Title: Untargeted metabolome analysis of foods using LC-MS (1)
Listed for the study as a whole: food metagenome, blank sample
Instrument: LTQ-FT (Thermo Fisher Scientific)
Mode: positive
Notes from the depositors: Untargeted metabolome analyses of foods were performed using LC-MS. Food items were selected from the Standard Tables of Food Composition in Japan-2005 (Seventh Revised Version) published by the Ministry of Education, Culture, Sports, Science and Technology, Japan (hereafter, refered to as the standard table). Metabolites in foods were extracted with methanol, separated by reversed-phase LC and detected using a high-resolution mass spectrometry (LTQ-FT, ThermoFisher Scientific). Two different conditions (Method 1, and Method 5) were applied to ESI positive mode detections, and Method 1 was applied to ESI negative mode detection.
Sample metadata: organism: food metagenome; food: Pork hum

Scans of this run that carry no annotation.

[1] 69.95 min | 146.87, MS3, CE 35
mass	Abund
68.86	100
128.87	51
83.24	10
100.79	7
87.00	7
103.08	6
84.90	4

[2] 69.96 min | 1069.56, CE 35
mass	Abund
898.72	100
413.22	79
892.79	66
763.04	65

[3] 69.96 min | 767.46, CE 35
mass	Abund
449.43	100
548.54	86
519.69	70
726.30	69
599.22	57
734.62	54
749.75	51

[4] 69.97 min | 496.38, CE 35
mass	Abund
478.55	100
454.72	60
184.18	44
479.23	32
459.77	30
465.31	24
436.40	24
406.19	13
401.05	12
322.84	12
350.86	11
301.80	10
349.18	7
236.98	7
189.08	7
364.89	4

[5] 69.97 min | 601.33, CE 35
mass	Abund
224.18	100
563.97	96
472.93	52
419.99	48
585.32	42
583.49	38
322.98	37
501.28	37
412.47	22

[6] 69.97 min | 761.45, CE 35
mass	Abund
377.04	100
527.88	98
743.42	84
726.41	72
493.16	52
337.49	38
647.29	28
300.25	25
621.51	20
648.36	17
312.35	15
495.21	13
729.43	11
366.94	11

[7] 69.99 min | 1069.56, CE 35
mass	Abund
457.05	100
971.75	42

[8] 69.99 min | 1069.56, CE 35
mass	Abund
477.46	100
923.17	50
980.62	41
911.09	39

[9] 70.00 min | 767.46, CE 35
mass	Abund
749.15	100
441.63	65
634.78	51
458.63	47
248.94	41
551.75	39

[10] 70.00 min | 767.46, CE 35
mass	Abund
750.68	100
617.62	91
670.80	49
732.36	43
656.65	42
749.64	31
583.64	28
721.91	11

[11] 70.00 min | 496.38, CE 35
mass	Abund
486.43	100
288.96	94
417.30	79
404.81	77
394.74	76
478.58	72
479.43	62
183.93	56
275.24	55
219.25	51
392.48	50
437.03	38
454.43	34
341.30	32
419.77	29
419.11	24
310.20	22
183.03	20
308.19	17

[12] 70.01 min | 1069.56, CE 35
mass	Abund
1041.22	100
923.03	91
938.14	18
925.47	9

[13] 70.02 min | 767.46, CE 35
mass	Abund
441.11	100
748.85	69
599.59	47
495.34	43
617.47	42
751.51	38
287.04	17
712.50	14

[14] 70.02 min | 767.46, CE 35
mass	Abund
750.19	100
452.63	45
731.13	31
668.20	23
526.33	22
520.39	14
585.39	14
600.05	10
736.19	9
508.70	7
733.22	7

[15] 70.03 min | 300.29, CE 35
mass	Abund
282.29	100

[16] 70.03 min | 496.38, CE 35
mass	Abund
478.20	100
479.15	77
398.53	48
469.57	39
461.67	33
467.59	19
294.51	18
418.79	18
240.01	16
437.33	15
451.64	15
460.11	11
365.43	8
183.85	4

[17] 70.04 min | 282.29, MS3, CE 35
mass	Abund
264.34	100
252.33	71
265.28	20
211.08	15
120.94	6
109.05	5

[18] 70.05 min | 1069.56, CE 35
mass	Abund
662.93	100
600.03	66
697.52	58
859.40	54

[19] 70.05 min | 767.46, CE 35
mass	Abund
729.60	100
570.49	64
442.02	37
633.82	31
524.07	25
740.56	19
732.31	18
655.07	18
317.48	15
299.98	11
734.81	9
749.78	6

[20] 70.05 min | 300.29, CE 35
mass	Abund
282.31	100

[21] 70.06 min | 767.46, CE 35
mass	Abund
751.68	100
648.01	75
331.24	54
443.38	48
493.22	48
681.90	30
702.29	29
558.26	26
733.29	25
671.27	19
441.54	6

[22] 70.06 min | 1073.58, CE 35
mass	Abund
844.54	100
999.12	63
1030.81	48
641.50	41
454.82	38
906.59	34
963.48	21

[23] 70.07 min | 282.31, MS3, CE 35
mass	Abund
264.27	100
252.26	57
265.27	19
211.00	14
121.07	7
247.30	6
135.07	5

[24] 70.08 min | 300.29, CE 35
mass	Abund
282.31	100

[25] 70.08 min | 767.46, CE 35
mass	Abund
530.30	100
373.22	81
601.42	63
651.82	50
604.59	45
534.56	41
527.27	38
509.71	25
443.25	24
295.06	22

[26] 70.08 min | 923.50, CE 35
mass	Abund
725.33	100
423.49	41
566.98	26
581.65	25
405.73	16
724.45	13
299.51	7
813.55	5

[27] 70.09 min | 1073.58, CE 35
mass	Abund
761.58	100
997.52	89
800.70	46
795.62	38
360.21	33
911.75	30

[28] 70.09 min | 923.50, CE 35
mass	Abund
423.95	100
726.41	78
582.61	63
567.68	55
424.68	47
599.34	45
744.29	42
417.68	37
586.28	33
610.32	26
365.39	26
600.13	20
406.54	16
708.55	14
672.51	12
808.29	11
506.71	6
581.45	5
568.49	5

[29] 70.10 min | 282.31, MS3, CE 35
mass	Abund
264.28	100
252.26	74
265.38	24
211.01	14
120.99	5
247.32	4

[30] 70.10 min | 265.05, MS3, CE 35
mass	Abund
210.75	100
135.17	69
138.88	43
247.19	19
120.91	18
174.70	15

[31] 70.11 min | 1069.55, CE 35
mass	Abund
542.90	100
807.45	62
998.80	28

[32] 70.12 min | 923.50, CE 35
mass	Abund
423.41	100
433.01	69
659.13	50
549.11	49
456.01	43
581.40	42

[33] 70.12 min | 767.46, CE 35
mass	Abund
751.40	100
737.37	72
681.06	41
595.56	37
441.42	34
741.58	29
425.31	26
731.34	25
622.92	19
521.18	16
723.29	8

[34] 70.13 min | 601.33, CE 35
mass	Abund
582.52	100
583.41	77
424.39	29
383.81	26
405.40	20
442.25	20
585.81	19
492.53	16
231.32	15
352.46	14
559.39	13
406.42	13
394.35	12
329.41	11
430.11	10
246.62	10
365.07	10
301.55	9
423.28	8
539.27	8
489.30	8
404.26	8
530.25	8
434.88	8
275.46	7
255.30	7
490.58	7
341.44	7
421.64	7
219.40	7
507.42	6
315.40	6
403.34	6
271.10	6
580.39	6
397.40	6

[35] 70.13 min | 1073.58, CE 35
mass	Abund
1056.29	100
1002.44	86
344.93	76
872.06	70
689.80	50
742.15	43
747.74	38
983.36	32
489.04	30
512.72	17
633.94	6

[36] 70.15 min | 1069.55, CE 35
mass	Abund
288.00	100
595.17	80
849.65	60

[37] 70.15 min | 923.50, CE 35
mass	Abund
423.40	100
566.90	55
725.29	42
581.39	38
743.13	35
585.29	24
599.53	14
445.25	10
886.66	9

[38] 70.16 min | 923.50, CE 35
mass	Abund
582.36	100
726.35	50
600.56	49
743.27	49
568.29	48
406.86	44
405.10	41
405.77	41
365.93	39
365.25	31
549.24	30
424.53	28
423.32	19
564.48	9

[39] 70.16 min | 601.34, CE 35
mass	Abund
582.50	100
583.51	52
424.46	51
406.36	46
571.57	37
282.21	34
423.24	34
233.10	31
442.38	26
546.45	25
425.49	21
592.70	17
405.57	17
443.47	16
555.64	16
399.24	16
304.17	16
228.18	16
555.02	15
419.27	15
300.34	14
382.43	13
441.41	12
235.37	12
422.49	11
367.57	10
231.09	10
434.26	9
352.27	8
564.36	8
185.23	8
584.66	8
219.07	7
258.31	7
435.36	6
295.13	6

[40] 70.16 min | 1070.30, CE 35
mass	Abund
923.27	100
725.20	46
423.37	35
761.23	24
567.24	17
581.53	17
742.53	16
584.98	15
724.39	13
713.31	13
743.37	11
907.48	8
1050.86	7
599.02	7
566.43	6
